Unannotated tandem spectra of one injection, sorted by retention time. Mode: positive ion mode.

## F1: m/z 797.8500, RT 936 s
m/z	Height (%)
541.4186	100
641.4891	44
683.5596	18
542.4810	11
779.5726	10
642.5455	6

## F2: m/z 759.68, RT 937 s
m/z	Height (%)
687.2194	100
705.2168	96
723.2216	96
741.3636	77
669.2219	67
651.2441	39
740.7604	26
633.3513	12
583.2882	11
668.5913	9
742.5197	6
584.4056	5
573.0623	5
585.4448	4
722.4762	4
615.5684	4
627.1594	3
551.4486	3
603.6411	3

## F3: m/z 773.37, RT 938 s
m/z	Height (%)
391.2846	100
391.9935	37
401.3707	25
754.6975	19
382.1955	13
755.7253	11
653.1553	10
671.5232	8
367.0990	8
383.0097	7
654.3380	7
740.5251	7
525.5183	6
655.3784	6
754.0896	5
719.2438	5
373.0757	5
674.4896	5
599.3112	5
516.4125	5
374.0989	5
765.8080	5
365.0731	5
317.9305	5
311.2159	5
368.0554	5
616.7017	4
286.9476	4
729.2092	4
697.2388	4
635.3927	4
517.1766	4
407.2047	4
393.1577	4
294.2333	4
351.3732	4

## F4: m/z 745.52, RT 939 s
m/z	Height (%)
726.2206	100
708.2428	69
690.1599	61
727.2904	47
672.1766	39
709.3640	37
691.3246	30
673.4223	27
655.2913	19
654.3454	10
707.6361	6
637.2764	6
576.1979	5
594.2224	4
612.1559	4
728.4713	3

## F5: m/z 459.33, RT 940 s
m/z	Height (%)
346.2205	100
328.1846	41
441.2025	28
404.2686	14
239.1881	11
273.2153	10
245.0848	7
397.3471	6
218.1776	6
211.2159	5
291.2689	5
300.1815	5
413.3111	4

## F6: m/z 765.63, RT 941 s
m/z	Height (%)
746.2942	100
509.4187	72
728.2720	70
692.2814	66
710.3202	62
674.3170	59
656.2858	36
609.5090	32
510.4597	17
747.4867	15
638.3701	11
610.5375	11
651.5425	7
591.4938	6
729.3929	6
693.2510	6
620.4215	5
675.3871	5
748.6259	4
711.2823	3
602.6178	3
652.6046	3

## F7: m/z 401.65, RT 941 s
m/z	Height (%)
374.4250	100
383.4243	91
365.4416	26
392.2928	21
336.3110	14
327.1689	12
318.3948	9
327.8145	4

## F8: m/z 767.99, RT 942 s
m/z	Height (%)
510.4563	100
749.6591	83
511.4068	57
509.4568	53
610.5075	48
611.5020	36
748.8766	33
750.6185	28
609.6428	19
652.5387	13
731.3948	13
592.4806	9
655.5118	9
653.5642	8
695.3350	6
512.5529	6
593.4543	4
612.5676	4
591.5176	4
713.5055	3
637.6133	3
677.3971	3

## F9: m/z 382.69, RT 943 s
m/z	Height (%)
374.3368	100
269.0645	63
373.3856	55
363.9209	31
365.3336	29
351.2021	22
171.0782	14
352.2090	11
354.8524	11
129.9455	11
360.7320	10
313.0478	10
311.8752	10
270.3136	10
338.3483	10
370.7351	9
139.1108	9
303.9894	9
222.1084	9
356.4271	8
343.1979	8
191.1290	7
214.0342	7
213.2052	7
318.8259	7
276.0781	7
256.2664	6
342.1121	5
298.1331	5
185.2010	4
179.2175	4
289.2542	4
273.2074	4
368.1186	4
326.9484	4
331.3022	4

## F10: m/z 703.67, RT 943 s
m/z	Height (%)
685.3239	100
631.3928	97
613.3104	78
667.3229	74
649.2982	69
684.6277	32
666.7128	13
595.3042	11
686.6044	10
630.6816	9
648.6390	8
577.4943	4
668.5140	3
519.3598	3

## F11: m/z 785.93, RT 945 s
m/z	Height (%)
767.6254	100
768.7091	40
673.5597	18
749.6782	9
674.6139	6
655.5343	5
750.7903	4

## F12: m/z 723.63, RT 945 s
m/z	Height (%)
705.2426	100
687.2676	95
669.2107	57
651.3165	24
633.3359	18
714.6010	10
706.2471	9
615.3574	7
704.3990	7
561.1522	5
377.3900	5
648.6554	5
609.7173	5
434.4909	5
650.6873	4
540.5158	4
383.0005	4
333.1750	4
691.4286	4
679.7379	4
678.8450	3
569.3229	3
311.3417	3
466.4201	3
633.9838	3

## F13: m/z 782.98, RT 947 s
m/z	Height (%)
765.6184	100
764.5411	33
401.3325	27
747.7072	12
527.4558	12
454.3157	10
627.5419	9
653.4103	8
526.4142	8
669.5981	8
367.2640	7
453.3018	7
671.5435	7
746.5712	7
739.6873	7
553.4148	7
554.4716	7
525.4531	6
365.4139	6
374.4020	5
655.2235	5
637.2939	5
609.4976	5
349.1319	4
738.6271	4
668.5865	4
352.4112	4
626.4687	4
625.6065	3
673.3242	3
727.4402	3

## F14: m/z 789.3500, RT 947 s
m/z	Height (%)
770.6156	100
771.6072	21
676.6039	16
752.6023	11
769.9202	8
675.5841	6
658.6359	5
407.3268	5
783.6520	5
768.7903	4
407.9543	4
401.3412	4

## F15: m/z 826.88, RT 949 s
m/z	Height (%)
766.6609	100
767.6188	44
765.6511	36
808.5651	17
809.6558	14
714.5579	11
807.5909	8
748.6624	8
749.7494	7
713.5533	5
715.6631	4

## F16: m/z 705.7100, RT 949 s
m/z	Height (%)
687.2706	100
669.3100	69
633.2285	63
651.2114	59
615.3569	49
686.6431	16
632.5415	11
597.4590	9
688.1415	6
631.4105	5
613.3664	5
649.2830	5
583.1400	5

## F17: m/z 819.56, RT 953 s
m/z	Height (%)
801.3407	100
800.5760	60
783.5405	32
747.3608	30
727.1906	24
436.7028	23
782.7850	22
709.4268	20
789.8701	20
765.2474	20
802.6444	19
711.4989	17
728.9084	16
785.4075	14
691.4884	13
794.4529	12
786.6346	11
402.2987	11
652.5338	11
673.2537	11
370.9722	10
493.5566	10
365.4307	10
655.3632	9
775.5341	9
693.4708	9
395.3945	9
745.2958	8
435.1701	8
601.5511	8
706.3868	8
784.6295	8
781.8198	8
788.3274	8
710.7000	7
746.3052	7

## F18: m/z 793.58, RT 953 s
m/z	Height (%)
775.5505	100
761.3593	41
774.4764	38
776.4579	30
757.5508	18
738.7206	17
423.3784	17
747.5417	16
567.4735	14
743.7030	13
551.2069	11
375.3989	11
661.5975	11
762.9742	10
756.4075	9
405.2997	8
379.1729	8
410.9513	7
742.7216	6
494.7387	6
393.1468	5
652.5325	5
745.7574	5
619.0253	5
362.3885	5
720.6256	5
389.4119	5
465.8589	5
358.3134	5
390.3180	4
391.2373	4
430.6531	4
376.9923	4
675.6096	4
601.2480	4
569.6342	4

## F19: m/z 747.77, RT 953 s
m/z	Height (%)
729.3757	100
711.1805	80
693.3784	72
675.3566	58
657.4911	28
728.6718	19
639.2191	12
656.8583	12
674.6584	8
692.5813	8
621.3171	8
730.5507	7
691.2783	4
673.5642	3
638.3970	3

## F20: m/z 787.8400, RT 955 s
m/z	Height (%)
769.6586	100
770.6489	18
675.5533	13
751.7449	7
769.0189	6
674.5817	5
657.5206	4

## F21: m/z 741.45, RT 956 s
m/z	Height (%)
723.3121	100
705.1918	54
669.3117	45
687.4209	38
722.2047	24
724.5530	24
651.3337	20
484.3593	13
709.2356	9
686.4283	6
629.5822	6
706.3596	6
309.2345	5
581.4268	5
633.3096	4
635.2458	4
585.4113	4
381.9309	4
611.4633	4
612.6526	3
615.3300	3
548.5366	3
680.9361	3

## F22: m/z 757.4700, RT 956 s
m/z	Height (%)
739.3894	100
721.3735	73
703.2287	70
685.2331	62
738.7673	51
667.2038	40
649.3722	12
720.6843	10
644.5891	8
612.9031	8
740.6278	7
724.4298	7
643.2841	7
713.8046	7
401.3599	6
702.5311	6
349.3355	4
720.0353	4
589.2714	4
531.3386	4
601.6564	3
646.4249	3
725.2679	3
566.5121	3
619.5280	3

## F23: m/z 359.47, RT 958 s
m/z	Height (%)
290.3266	100
272.2065	67
341.2523	61
185.1613	20
303.3391	16
350.2745	13
293.8911	13
230.0993	11
268.9186	9
323.1691	9
327.2723	8
299.2414	8
289.2461	8
331.1224	7
217.0953	6
191.1619	6
245.0662	6
281.9431	6
248.2471	5
336.7233	5
214.1073	5
351.4015	5
122.1560	5
192.2260	5
309.3614	4
187.1598	4
167.0887	4
231.0941	4
218.9623	4
244.3087	4
169.0454	4
144.8986	3
254.1580	3
182.0780	3

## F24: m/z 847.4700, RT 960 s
m/z	Height (%)
829.4340	100
828.6693	89
811.2010	88
733.3574	68
768.9808	67
751.2382	63
673.1228	62
786.5958	62
715.4302	55
655.3966	50
691.2905	49
792.9307	47
787.4487	37
801.5691	34
830.0814	30
810.1400	26
613.3987	26
814.0658	24
793.6023	23
830.8048	21
774.8131	20
697.4434	19
602.3315	19
603.3911	18
619.5516	18
796.9071	16
637.1711	14
808.6838	13
654.7605	13
775.6101	13
452.8353	12
620.3945	12
819.2252	12
335.8735	12
732.5413	11
758.1151	10

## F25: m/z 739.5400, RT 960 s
m/z	Height (%)
401.4944	100
720.7059	87
703.3147	56
721.5416	49
679.6606	32
722.5936	28
383.4374	22
667.0987	21
685.4407	21
483.6608	19
702.4464	18
707.0170	14
627.4047	12
649.3682	12
664.6428	11
650.9957	11
402.3740	11
681.5138	10
355.6568	10
625.8208	10
582.5472	10
583.4171	9
349.2138	9
352.3918	8
350.2060	8
611.4532	8
552.6182	8
696.3300	8
577.4235	8
684.8205	7
713.8414	7
624.5039	7
626.7965	6
484.5577	6
662.5364	6
368.4001	5

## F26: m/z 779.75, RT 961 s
m/z	Height (%)
761.5594	100
567.4211	75
391.2377	21
743.5388	21
568.5121	19
762.6722	17
411.3713	12
623.4869	12
349.3218	9
393.4095	8
375.2037	8
665.5099	7
744.4962	7
527.4578	6
398.3975	6
667.5607	5
735.4951	5
523.4336	5
347.2653	4
392.3076	4
395.4164	4
367.3850	3

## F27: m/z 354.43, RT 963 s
m/z	Height (%)
174.8970	100
103.0269	39
336.7247	33
336.0650	31
174.1335	26
262.1402	6
163.1486	5
345.2757	4

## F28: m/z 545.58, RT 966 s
m/z	Height (%)
204.0903	100
433.3798	56
186.1438	43
527.3165	32
535.5714	14
432.1547	9
485.3030	8
510.0888	8
501.3004	6
161.0143	6
325.1061	6
194.7906	5
444.3580	5
293.1555	5
460.2987	5
201.0682	5
186.9476	5
528.4678	5
502.3046	5
486.3487	5
159.0666	4
489.4746	3
516.4260	3

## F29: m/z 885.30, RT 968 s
m/z	Height (%)
720.0803	100
867.2996	42
575.1364	25
823.3323	14
557.1461	11
738.0053	9
547.2608	7
866.6517	7
702.3336	5
849.1293	5
831.2996	4
311.0205	4

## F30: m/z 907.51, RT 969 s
m/z	Height (%)
778.3566	100
575.1906	85
889.3376	65
760.2692	60
597.2709	45
732.3884	43
779.4529	32
863.4458	32
716.2810	31
545.2081	29
569.3697	27
890.5247	24
576.2320	20
761.3486	17
864.4910	15
733.3424	14
446.2120	13
845.3984	11
598.2926	11
717.4237	8
553.3246	7
546.3627	6
428.2120	6
570.4845	6
615.3016	5
861.3580	5
531.2640	5
846.4197	5
557.2014	5
400.1699	5
871.4347	4
862.6293	4
416.1340	4
579.3517	4
734.6610	4
447.3463	3

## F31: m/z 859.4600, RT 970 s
m/z	Height (%)
615.5002	100
633.3763	56
603.1740	25
841.5758	14
395.2319	10
840.6256	10
621.1611	7
823.3018	4
377.1541	4

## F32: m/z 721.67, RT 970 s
m/z	Height (%)
703.3264	100
685.3784	47
667.1155	32
575.4113	29
704.2465	25
684.7603	16
649.4578	12
662.1555	11
565.5089	11
608.4863	11
702.6594	10
689.2452	9
428.4500	8
686.1920	6
634.2680	6
559.0806	6
702.0496	6
557.2333	6
653.3992	5
631.2684	5
655.1171	5
662.9548	5
495.1275	5
690.3015	5
628.2580	5
557.9263	5
694.8585	4
395.3357	4
465.5382	4
574.7909	4
551.8210	4
464.4538	4
435.4106	4
635.1265	4
352.2482	4
602.4030	3

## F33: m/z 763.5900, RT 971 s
m/z	Height (%)
745.3082	100
691.2733	92
727.2429	81
673.2874	79
709.2304	78
655.2637	58
637.4536	17
619.5338	10
744.6262	8
672.6558	7
601.4807	5
311.2230	3

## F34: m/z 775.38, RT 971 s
m/z	Height (%)
757.5166	100
756.7112	72
739.4979	38
691.3842	25
685.4005	24
661.5531	23
401.3876	22
749.5764	21
703.5015	20
721.0055	20
654.4545	18
767.7579	17
725.3966	17
758.6342	17
737.8699	14
655.3020	14
343.3676	13
674.4152	13
702.8884	12
637.7573	12
742.7629	12
336.8472	11
402.4117	11
768.6332	11
459.4003	10
765.8560	10
713.4434	9
711.4755	9
257.9211	9
609.0659	9
637.1353	8
495.3213	8
334.3630	8
394.3652	8
738.5588	8
716.0497	8

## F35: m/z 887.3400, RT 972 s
m/z	Height (%)
721.1255	100
868.2284	60
576.1617	23
720.2125	22
824.2874	19
575.1553	13
739.0668	11
832.1616	7
558.2462	6
548.2693	5
703.3536	5
850.0718	4
867.6115	4
557.1907	4
738.2687	4

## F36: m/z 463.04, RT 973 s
m/z	Height (%)
453.3197	100
397.8974	55
440.4103	50
439.3792	41
315.1259	35
315.8837	26
296.1642	21
389.2637	16
454.2796	11
398.8124	8
314.2824	8
323.2884	7
444.2361	6
375.8568	6
367.3113	6
441.3831	5
431.0741	5
148.0543	5
317.1405	5
322.3527	4
325.0613	4
311.1902	4
374.9716	4
324.1662	4
293.0768	4
417.1385	4
445.3095	4
431.9526	4
304.3492	3

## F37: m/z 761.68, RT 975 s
m/z	Height (%)
743.2992	100
742.2664	67
725.2990	65
707.3329	62
689.2401	51
724.2567	45
671.2911	44
688.1801	31
653.2844	25
706.2253	25
670.4490	24
652.4905	11
635.4629	11
617.4589	6
744.4963	6
634.6239	5

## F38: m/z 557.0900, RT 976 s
m/z	Height (%)
539.1410	100
485.3017	90
521.3771	31
467.2189	18
520.7477	15
503.1245	10
511.5328	9
529.1505	8
510.3053	6
525.6312	6
526.5940	5
513.4600	5
223.0272	5
484.5835	5
444.2047	4
440.4031	4
437.3056	4
499.3697	3

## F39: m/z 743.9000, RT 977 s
m/z	Height (%)
725.2251	100
707.1979	87
671.2668	75
689.1959	74
653.3021	27
635.3609	8
724.6028	8
575.1564	7
593.1606	6

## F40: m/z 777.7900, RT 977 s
m/z	Height (%)
759.5515	100
393.2924	40
760.6168	30
349.3069	26
741.4498	20
391.2223	13
407.2596	11
409.4214	8
742.5604	7
723.3354	7
705.1429	6
687.2295	5
621.4799	4
663.4605	4
394.4510	4
603.4672	3

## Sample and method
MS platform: LTQ Advantage Max spectrometer
Method: LTQ Advantage Max
Run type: standard
Study: Cyanobacteria, secondary metabolites
Accession: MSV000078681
